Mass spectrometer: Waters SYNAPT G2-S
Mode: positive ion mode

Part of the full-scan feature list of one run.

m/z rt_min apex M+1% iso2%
180.100 3.20 4.2e3 17 -
315.227 3.23 4.7e3 26 -
144.081 3.26 3.2e3 11 -
120.081 3.31 3.9e3 12 -
166.084 3.33 3.1e3 14 -
157.076 3.35 3.9e3 - -
203.081 3.35 3.6e3 14 -
263.102 3.35 3.2e3 14 -
245.092 3.35 3.0e3 17 -
130.065 3.35 2.6e3 11 -
382.148 3.36 3.0e3 20 -
301.211 3.38 8.3e3 17 -
287.196 3.40 1.1e4 18 -
285.075 3.42 1.6e4 15 2
461.106 3.42 1.3e4 24 4
431.096 3.43 1.6e5 18 3
255.065 3.43 1.2e5 13 -
202.118 3.45 5.9e3 - -
119.089 3.45 3.2e3 11 -
220.118 3.47 1.7e4 12 -
202.107 3.47 7.5e3 12 -
181.061 3.47 6.0e3 - -
279.133 3.47 5.0e3 17 -
184.097 3.47 5.0e3 12 -
162.055 3.47 4.4e3 15 -
241.085 3.47 3.7e3 12 -
126.091 3.47 2.6e3 - -
257.080 3.48 3.2e4 14 2
273.075 3.48 9.0e3 18 -
150.077 3.48 6.7e3 - -
282.119 3.48 6.1e3 23 -
165.054 3.48 4.6e3 12 -
378.084 3.50 4.7e3 17 -
112.076 3.50 3.1e3 - -
527.048 3.50 2.9e3 25 -
123.044 3.50 2.9e3 - -
228.098 3.50 2.5e3 16 -
271.060 3.53 6.7e4 13 -
447.091 3.53 7.1e3 21 -
477.102 3.53 6.4e3 25 5
240.159 3.53 3.8e3 - -
301.070 3.53 3.3e3 - -
171.076 3.53 3.2e3 - -
330.059 3.55 7.1e3 12 -
132.102 3.55 6.7e3 - -
181.133 3.55 3.5e3 - -
287.055 3.55 2.9e3 23 -
153.138 3.55 2.6e3 - -
215.118 3.56 3.1e3 15 -
145.105 3.58 6.2e4 - -
340.102 3.58 1.7e4 16 -
164.070 3.58 9.2e3 9 -
110.060 3.58 3.3e3 9 -
165.102 3.60 3.2e4 9 -
150.055 3.60 5.2e3 5 23
326.086 3.60 4.9e3 16 -
139.050 3.60 3.0e3 - -
240.109 3.62 3.0e3 - -
126.022 3.67 1.8e4 3 6
251.036 3.67 9.3e3 7 10
626.078 3.67 8.7e3 21 23
376.050 3.67 8.7e3 12 13
751.093 3.67 8.3e3 25 30
108.011 3.67 2.9e3 - -
144.102 3.68 1.1e6 - -
287.196 3.68 1.8e4 15 -
501.064 3.68 1.2e4 11 17
179.118 3.68 4.8e3 - -
146.107 3.68 4.6e3 - -
118.086 3.70 5.9e4 - -
148.133 3.72 5.1e3 - -
104.107 3.75 2.6e4 - -
127.039 3.77 2.9e4 5 1
195.113 3.77 2.8e4 10 -
303.071 3.77 7.1e3 11 3
226.144 3.77 4.7e3 15 -
204.149 3.82 4.0e3 - -
126.091 3.83 1.5e4 6 -
176.165 3.85 1.2e4 11 -
179.005 3.90 3.1e3 6 -
137.071 3.94 2.7e5 6 -
140.071 3.97 4.5e4 7 1
332.331 4.00 1.4e4 - -
360.362 4.00 3.3e3 - -
211.107 4.00 2.6e3 - -
158.117 4.02 5.3e3 12 -
304.300 4.02 3.6e3 28 4
132.102 4.04 2.6e4 7 -
142.123 4.08 1.7e4 10 -
333.334 4.10 3.3e3 15 -
138.055 4.15 3.8e5 5 -
229.155 4.15 1.3e4 13 -
174.112 4.15 2.6e3 18 -
160.097 4.17 6.9e3 10 -
204.123 4.17 3.8e3 17 26
230.186 4.19 5.8e3 - -
176.011 4.20 1.1e4 7 9
109.076 4.20 6.4e3 - -
364.903 4.22 9.2e3 5 25
132.021 4.22 5.5e3 - -
182.058 4.22 3.3e3 9 -
225.970 4.24 4.0e3 - -
378.982 4.24 3.8e3 12 17
201.934 4.26 2.5e4 3 16
756.810 4.26 3.8e3 16 63
299.910 4.27 1.0e4 - -
495.863 4.27 9.1e3 - -
397.887 4.27 8.8e3 9 33
497.861 4.27 3.7e3 11 16
301.908 4.27 3.0e3 - -
695.813 4.27 2.9e3 17 14
691.817 4.29 2.4e4 12 55
593.840 4.29 1.3e4 11 46
789.794 4.29 2.9e3 - -
122.071 4.35 6.6e3 - -
144.047 4.35 5.4e3 - -
136.940 4.39 1.6e5 - -
138.938 4.40 1.7e4 2 4
728.797 4.44 4.4e3 - -
626.823 4.47 3.1e5 9 49
724.800 4.47 3.5e4 13 57
632.819 4.47 2.7e3 18 -
528.846 4.49 3.7e5 8 41
332.894 4.49 2.9e5 4 24
234.917 4.49 1.8e5 3 17
430.870 4.49 1.0e5 6 30
822.777 4.49 6.0e4 13 64
630.820 4.49 2.6e4 - -
532.843 4.49 2.0e4 9 9
826.774 4.49 9.5e3 17 17
336.890 4.49 5.9e3 9 -
434.867 4.49 3.7e3 10 -
299.910 4.54 1.4e4 5 23
756.810 4.54 7.6e3 - -
758.807 4.54 5.0e3 - -
658.833 4.54 3.5e3 - -
201.933 4.56 3.8e4 3 14
560.856 4.56 3.9e3 - -
364.903 4.58 2.2e4 5 28
205.998 4.58 2.9e3 - -
527.873 4.60 5.1e3 12 40
690.843 4.60 3.8e3 - -
204.123 4.67 1.3e4 10 -
108.011 4.69 2.6e3 - -
174.123 4.71 3.7e4 8 1
229.154 4.71 3.1e3 22 -
126.022 4.72 1.2e4 4 6
248.149 4.72 3.5e3 15 -
414.005 4.72 2.7e3 11 23
204.134 4.72 2.6e3 - -
230.124 4.74 1.1e4 10 -
271.059 4.74 8.2e3 16 -
188.103 4.76 4.3e3 9 -
332.330 4.79 6.7e3 28 -
185.960 4.79 4.7e3 - -
332.955 4.79 3.0e3 - -
174.050 4.83 1.1e4 7 -
316.982 4.83 5.0e3 - -
233.051 4.83 3.9e3 - -
595.973 4.83 3.6e3 17 12
202.969 4.83 3.3e3 - -
349.965 4.83 2.8e3 - -
338.056 4.84 8.0e3 12 -
584.063 4.84 5.4e3 17 -
398.984 4.84 4.9e3 - -
502.060 4.84 2.8e3 - -
666.066 4.84 2.7e3 - -
480.987 4.84 2.6e3 17 -
579.999 4.87 5.8e4 11 6
333.991 4.87 4.4e4 6 5
169.986 4.87 4.1e4 3 4
497.996 4.87 2.5e4 11 6
826.008 4.87 2.3e4 17 7
662.002 4.87 2.2e4 14 7
744.005 4.87 1.9e4 17 8
251.988 4.87 1.9e4 3 4
415.994 4.87 9.5e3 9 5
644.992 4.87 8.8e3 - -
808.999 4.87 4.3e3 28 13
562.989 4.87 4.0e3 15 -
726.995 4.87 3.6e3 20 -
834.511 4.89 3.3e3 56 -
515.006 4.92 3.0e5 10 2
268.998 4.92 2.8e5 4 1
433.003 4.92 2.3e5 8 2
186.995 4.92 2.2e5 3 -
843.018 4.92 1.8e5 15 4
104.992 4.92 1.6e5 2 -
679.011 4.92 1.4e5 13 3
761.014 4.92 1.4e5 14 3
597.009 4.92 1.2e5 11 3
351.001 4.92 2.6e4 7 2
843.518 4.92 4.3e3 20 -
802.015 4.94 6.4e3 18 -
802.517 4.94 2.9e3 13 -
694.985 4.98 3.1e3 24 14
784.977 4.98 3.0e3 19 11
530.979 4.99 5.6e3 - -
448.977 4.99 4.2e3 15 11
776.989 4.99 2.9e3 26 -
